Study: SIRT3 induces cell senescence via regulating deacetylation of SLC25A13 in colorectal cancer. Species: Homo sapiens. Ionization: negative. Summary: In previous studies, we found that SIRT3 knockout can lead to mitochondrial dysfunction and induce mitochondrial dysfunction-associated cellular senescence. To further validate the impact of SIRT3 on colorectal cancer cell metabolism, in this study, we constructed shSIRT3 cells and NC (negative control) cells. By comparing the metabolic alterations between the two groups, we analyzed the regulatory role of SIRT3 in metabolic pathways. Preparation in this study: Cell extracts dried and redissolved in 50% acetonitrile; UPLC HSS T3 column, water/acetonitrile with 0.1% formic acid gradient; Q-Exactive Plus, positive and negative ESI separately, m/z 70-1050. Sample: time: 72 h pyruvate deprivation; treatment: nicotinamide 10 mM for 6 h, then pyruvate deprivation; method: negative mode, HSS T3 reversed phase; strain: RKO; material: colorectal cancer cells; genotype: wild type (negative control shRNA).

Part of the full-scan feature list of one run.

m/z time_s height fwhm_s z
137.0225 198 6.4e5 270 1
278.0166 198 3.9e5 35 -
456.0819 198 3.4e5 21 -
640.0764 198 3.0e5 58 -
655.0634 198 2.9e5 47 -
473.0721 198 2.8e5 12 -
275.0874 198 2.1e5 23 -
151.0243 199 8.7e5 23 -
324.0307 199 4.5e5 44 -
634.0323 200 3.2e5 44 1
117.0174 201 1.8e6 4 -
146.0229 201 2.3e5 60 -
245.0765 201 1.6e5 24 -
96.9582 203 1.1e6 6 -
523.0511 203 2.2e5 11 -
288.1189 203 1.7e5 28 -
238.0238 204 4.9e5 28 -
327.9959 205 2.9e5 8 -
325.9959 205 2.8e5 14 -
212.0549 205 2.5e5 13 -
840.0564 205 2.2e5 16 1
242.0656 205 2.2e5 8 -
240.0210 205 2.0e5 9 -
150.0542 205 1.8e5 36 -
134.0453 206 1.6e6 7 -
383.1208 206 1.1e6 11 1
327.0223 206 8.5e5 21 -
196.0599 206 5.9e5 13 -
102.0177 206 5.9e5 192 -
424.1345 206 5.6e5 10 1
370.9927 206 4.3e5 13 -
723.0648 206 3.4e5 11 2
366.9984 206 2.7e5 12 -
316.0401 206 2.4e5 27 -
205.0338 206 2.3e5 46 -
300.0241 206 2.1e5 23 -
340.9067 206 2.0e5 14 -
506.0607 206 1.8e5 7 -
135.0431 206 1.8e5 8 -
88.0385 207 1.2e6 19 -
305.0977 207 5.9e5 19 -
324.9877 207 5.0e5 11 -
329.0193 207 2.8e5 19 -
230.0656 207 2.0e5 13 -
342.9036 207 1.9e5 14 -
198.0366 208 3.2e5 28 -
163.0382 208 2.1e5 19 -
167.0332 209 1.7e5 25 -
134.0453 211 1.8e6 7 -
374.1189 211 6.7e5 14 1
290.8913 211 2.1e5 8 -
726.9707 211 1.8e5 23 -
96.8354 212 3.1e5 8 -
292.8883 212 2.2e5 7 -
253.0915 213 3.8e5 19 -
117.0174 214 1.9e6 19 -
142.0491 214 9.0e5 17 -
363.0334 214 4.0e5 40 -
89.0254 214 1.9e5 22 -
295.0922 214 1.6e5 7 -
96.9582 215 1.1e6 16 -
255.8207 215 2.6e5 38 -
193.8139 216 4.3e5 84 -
119.0330 216 4.2e5 16 -
196.8097 216 1.8e5 45 -
90.0258 217 1.0e6 19 -
872.1223 217 1.9e5 25 -
135.0293 218 8.1e5 35 -
201.8004 219 9.1e5 88 -
89.0194 220 1.7e5 7 -
422.0857 221 5.4e5 16 -
121.0276 222 1.9e6 40 -
131.0331 222 9.5e5 41 -
129.0538 222 6.4e5 183 -
743.0684 222 2.2e5 39 -
103.0381 223 9.4e5 15 -
222.8283 223 4.5e5 108 -
129.0174 225 9.0e5 34 -
336.0589 225 1.9e5 14 -
330.0594 226 1.8e6 27 -
134.0453 226 1.7e6 15 -
635.0627 227 2.1e5 16 -
215.0522 227 1.6e5 13 -
117.0174 228 1.7e6 14 -
331.0630 229 2.3e5 22 -
147.0644 230 2.0e6 25 -
91.0018 230 8.9e5 34 -
257.8180 230 2.7e5 43 -
655.1066 230 2.5e5 19 -
322.0699 230 2.0e5 18 -
502.0885 230 2.0e5 29 -
574.1279 230 1.6e5 19 -
148.0610 231 2.4e5 12 -
614.1418 231 2.3e5 18 -
633.1240 232 1.3e6 19 1
391.1342 232 2.6e5 10 -
215.8847 232 1.6e5 23 -
174.9543 233 1.0e6 259 -
133.0487 233 9.8e5 15 -
306.0744 233 4.3e5 22 -
424.5666 233 4.1e5 39 2
667.0606 233 1.9e5 13 -
451.0220 233 1.7e5 9 -
664.0536 234 5.2e5 17 1
546.6010 234 3.5e5 17 -
338.0651 234 2.4e5 19 -
134.0453 235 1.8e6 15 -
116.9266 235 1.1e6 42 -
96.9582 235 1.1e6 54 -
131.0331 235 1.0e6 33 -
142.0491 235 9.5e5 25 -
90.0258 235 9.0e5 7 -
105.0174 235 5.5e5 37 -
96.8358 235 3.5e5 9 -
148.0419 235 2.0e5 124 -
742.0651 237 7.5e5 47 -
279.0637 237 3.3e5 17 -
404.9731 237 2.9e5 21 -
243.0714 237 2.7e5 15 -
289.0835 237 2.2e5 18 -
418.0909 237 2.1e5 14 -
82.0279 237 2.0e5 17 -
365.9300 237 1.8e5 14 -
332.9567 237 1.6e5 17 -
110.0228 238 1.2e6 24 -
333.0926 238 8.6e5 22 1
291.0711 238 6.1e5 23 -
244.0581 238 4.8e5 18 -
243.0739 238 4.1e5 21 -
455.9701 238 3.2e5 19 -
277.0666 238 2.8e5 15 -
377.1184 238 2.5e5 14 -
367.0614 238 2.3e5 13 -
383.0565 238 2.3e5 16 -
547.1023 238 2.2e5 12 -
341.0282 238 2.2e5 20 -
331.0770 238 1.9e5 16 -
333.0562 239 2.1e6 21 -
407.8959 239 1.1e6 22 -
357.0537 239 5.1e5 25 -
143.0331 239 4.1e5 222 -
305.0612 239 3.1e5 19 -
289.0498 239 2.7e5 20 -
289.0531 239 2.1e5 12 -
576.0176 239 1.9e5 11 -
121.0276 240 1.6e6 5 -
122.0228 240 1.3e6 40 -
152.0334 240 5.2e5 32 -
140.0334 240 5.1e5 32 -
275.0509 240 4.4e5 23 -
379.0355 240 3.7e5 21 -
401.9068 240 2.5e5 17 -
394.9443 240 2.1e5 24 -
301.0194 240 2.0e5 21 -
367.9254 241 2.1e6 26 -
341.0375 241 1.9e6 23 1
377.9542 241 9.4e5 28 1
200.0549 241 8.7e5 21 1
342.9854 241 6.5e5 19 1
259.0559 241 6.1e5 20 -
540.0404 242 5.0e5 15 1
96.8362 242 3.5e5 3 -
334.0598 242 2.5e5 24 -
213.8877 242 1.7e5 39 -
360.9967 242 1.7e5 32 -
369.9223 243 1.3e6 25 1
383.9887 243 5.1e5 22 1
406.9023 243 3.8e5 23 -
388.9865 244 3.2e5 23 -
368.9285 244 2.3e5 19 -
320.0609 247 1.1e6 17 1
122.0228 247 1.1e6 5 -
302.0505 248 2.3e5 15 -
346.0543 249 1.1e6 74 1
320.0907 249 1.7e5 18 -
205.8381 251 2.0e6 66 -
197.9007 251 5.8e5 114 -
336.0856 251 2.8e5 15 -
89.0252 251 1.9e5 13 -
207.8352 252 1.9e6 67 -
122.0228 252 1.1e6 12 -
227.8930 254 3.2e5 77 -
199.8978 254 1.9e5 77 -
157.8612 255 3.0e5 97 -
225.8959 258 9.6e5 108 -
129.0174 259 6.9e5 5 -
88.9878 260 3.3e5 5 -
189.8689 260 2.1e5 64 -
217.8641 261 7.6e5 68 -
103.9183 261 6.4e5 120 -
433.1921 261 1.7e5 12 -
303.0821 262 5.6e5 18 1
187.8719 262 3.2e5 66 -
180.8979 262 2.2e5 113 -
221.9014 263 1.8e5 87 -
164.0560 264 1.3e6 13 1
215.8670 264 1.1e6 76 -
129.0174 264 8.4e5 4 -
209.8322 264 6.5e5 63 -
122.8922 264 4.4e5 70 -
242.8861 264 1.9e5 72 -
122.0228 265 1.1e6 7 -
91.0018 265 9.5e5 7 -
159.8582 265 1.9e5 68 -
177.8430 265 1.7e5 63 -
146.0440 268 4.1e5 40 -
190.0704 269 1.9e6 31 1
162.0403 269 2.5e5 19 -
117.0174 271 2.0e6 83 -
127.0130 271 1.6e6 86 -
122.0228 271 1.2e6 11 1
91.0018 271 1.2e6 7 -
131.0331 271 1.1e6 27 1
158.0804 271 7.8e5 155 -
163.0231 271 2.3e5 99 -
134.0453 273 1.7e6 21 -
257.0767 273 3.4e5 40 -
145.0851 273 1.8e5 240 -
130.0491 274 7.5e5 89 -
144.0647 274 6.6e5 69 1
119.0330 275 3.4e5 10 -
416.9916 275 1.8e5 9 -
340.0569 276 3.5e5 13 -
96.8355 278 1.7e5 4 -
260.0222 281 4.8e5 30 -
134.0453 283 1.7e6 12 -
122.0228 283 1.0e6 9 -
101.0225 285 1.8e6 8 -
91.0018 285 1.1e6 41 -
116.9266 285 9.2e5 19 -
119.0330 286 3.2e5 8 -
131.0331 287 7.8e5 5 -
115.0381 288 5.5e5 149 -
122.0228 289 1.1e6 10 -
103.9183 289 6.0e5 50 -
214.8785 290 2.5e5 71 -
188.0912 290 1.7e5 35 -
134.0453 291 1.6e6 5 -
146.9641 291 8.1e5 75 -
219.0761 292 2.5e5 21 -
101.0225 293 2.0e6 14 -
125.0337 293 7.8e5 24 -
207.9171 294 2.1e5 89 -
307.8545 294 2.1e5 81 -
119.0330 295 3.2e5 6 -
96.8358 295 1.7e5 8 -
236.0775 296 3.4e5 15 -
116.9266 297 9.2e5 33 -
129.0174 297 7.8e5 4 -
88.0021 297 7.1e5 248 -
224.8255 297 3.9e5 109 -
243.8982 297 2.2e5 61 -
199.0708 297 2.1e5 22 -
218.0655 297 2.0e5 20 -
119.0331 298 3.3e5 9 -
292.1390 301 1.8e5 30 -
131.0331 302 7.9e5 13 1
144.0647 303 6.0e5 34 -
134.0453 304 1.7e6 11 -
101.0225 305 1.8e6 8 -
122.0228 305 1.1e6 12 -
142.0491 305 9.7e5 86 -
129.0538 308 5.3e5 7 1
360.0700 309 4.3e5 33 -
175.0231 309 1.7e5 29 -
360.1399 310 3.2e5 15 -
96.9677 311 2.1e6 13 -
540.0515 311 9.3e5 21 1
119.0330 311 3.2e5 10 -
129.0174 313 7.9e5 16 -
122.0228 314 1.0e6 5 -
101.0225 316 1.9e6 6 -
134.0453 317 1.8e6 16 -
96.9582 319 8.2e5 8 -
145.0487 319 6.3e5 49 -
129.0538 319 5.5e5 27 -
119.0330 319 3.3e5 7 -
96.8360 320 1.9e5 11 -
588.0725 320 1.9e5 162 -
116.9266 321 9.2e5 5 -
144.0647 321 5.9e5 13 -
96.9582 322 8.8e5 6 -
732.0404 322 2.1e5 30 -
101.0225 324 1.9e6 10 -
362.0493 324 6.2e5 71 -
96.9677 327 1.9e6 9 -
288.0824 327 2.3e5 16 -
160.0055 327 2.1e5 24 -
323.0736 327 2.0e5 15 -
649.0903 328 7.3e5 20 1
706.0637 328 3.1e5 16 1
668.0645 328 2.5e5 19 -
662.0575 328 2.1e5 18 -
636.6001 328 1.8e5 14 2
731.0996 328 1.7e5 11 -
637.5975 329 1.9e6 14 2
304.0595 329 1.1e6 16 1
648.5890 329 5.4e5 17 -
709.1172 329 4.6e5 19 1
700.0297 329 3.1e5 33 -
655.1067 329 3.0e5 31 -
96.8360 329 2.8e5 15 -
664.5568 329 2.8e5 15 -
370.0545 329 2.4e5 18 -
152.7868 329 2.3e5 15 -
928.2081 329 1.8e5 7 2
917.2169 330 6.8e5 9 2
119.0330 330 3.5e5 14 -
669.0563 330 3.2e5 18 1
321.0618 330 2.3e5 14 -
259.1286 330 1.9e5 13 -
711.0676 330 1.6e5 16 -
667.0610 331 7.8e5 19 -
130.0490 331 6.0e5 9 -
630.1155 331 2.3e5 19 2
272.0876 331 2.1e5 15 -
665.5564 331 2.0e5 13 1
943.6729 331 1.9e5 11 -
611.6341 331 1.6e5 14 -
322.0700 332 1.7e6 16 -
354.0597 332 1.1e6 16 1
307.0789 332 3.2e5 15 -
305.0852 332 3.1e5 18 -
337.0430 332 2.4e5 68 1
309.1079 332 1.6e5 12 -
339.0685 333 2.6e5 17 1
290.0982 333 1.8e5 18 -
336.0493 334 3.5e5 19 1
649.5912 334 1.7e5 16 -
101.0225 335 1.8e6 7 -
345.0699 338 2.8e5 23 -
187.8593 340 3.1e5 54 -
160.8401 340 2.6e5 104 -
162.8372 340 2.5e5 66 -
262.1284 340 1.7e5 39 -
255.8208 340 1.6e5 7 -
103.9183 341 5.9e5 6 -
189.8563 341 1.9e5 44 -
116.9266 342 9.4e5 39 -
222.8284 345 4.4e5 101 -
191.9446 345 1.8e5 109 -
321.0479 346 2.1e6 88 1
199.8034 346 1.8e6 101 -
224.8255 346 3.8e5 102 -
201.8004 346 3.7e5 101 -
88.0021 347 6.1e5 79 -
129.0538 347 5.8e5 21 -
119.0330 347 3.3e5 11 -
134.0453 348 1.8e6 33 -
122.0228 348 1.2e6 30 -
129.0174 348 8.4e5 15 -
144.0647 348 6.5e5 29 -
103.9183 348 6.2e5 11 -
248.9206 348 2.2e5 195 -
122.8923 350 3.9e5 105 -
193.8140 350 1.8e5 103 -
205.9343 351 3.0e5 250 -
101.0225 353 1.9e6 22 -
242.8861 353 2.1e5 101 -
131.0331 355 9.1e5 55 -
209.8323 355 5.2e5 106 -
192.0320 356 2.3e5 42 -
96.9677 357 2.1e6 11 -
221.0777 358 6.5e5 15 1
376.0647 358 3.7e5 42 -
122.0228 361 1.0e6 9 -
96.9582 361 8.1e5 15 -
96.9677 364 2.1e6 4 -
103.9183 364 6.7e5 19 -
101.0225 367 1.9e6 13 -
122.0228 367 1.0e6 7 -
131.0331 367 7.2e5 10 -
116.9266 368 9.9e5 7 -
345.0786 369 5.5e5 18 1
350.0704 369 2.4e5 18 -
160.0597 371 3.3e5 40 -
427.0047 371 1.6e5 15 -
123.9445 372 3.5e5 146 -
372.0781 372 2.5e5 21 -
122.0228 373 1.1e6 10 -
131.0331 373 8.3e5 9 -
130.0491 373 7.4e5 123 -
144.0647 373 6.6e5 57 -
119.0331 373 3.3e5 34 -
145.0488 374 6.6e5 18 1
103.9183 376 6.7e5 4 -
256.0926 376 2.4e5 17 -
189.8689 377 1.8e5 107 -
131.0331 380 7.8e5 14 -
122.0228 385 9.7e5 5 -
96.9582 385 7.7e5 27 -
101.0225 386 2.0e6 20 -
96.9677 386 2.0e6 8 -
383.1128 386 5.0e5 16 1
178.9761 386 2.4e5 114 -
259.1288 386 1.6e5 16 -
252.9150 387 5.1e5 112 -
103.9183 388 6.8e5 13 -
187.1071 388 2.0e5 21 -
399.1075 388 1.6e5 17 -
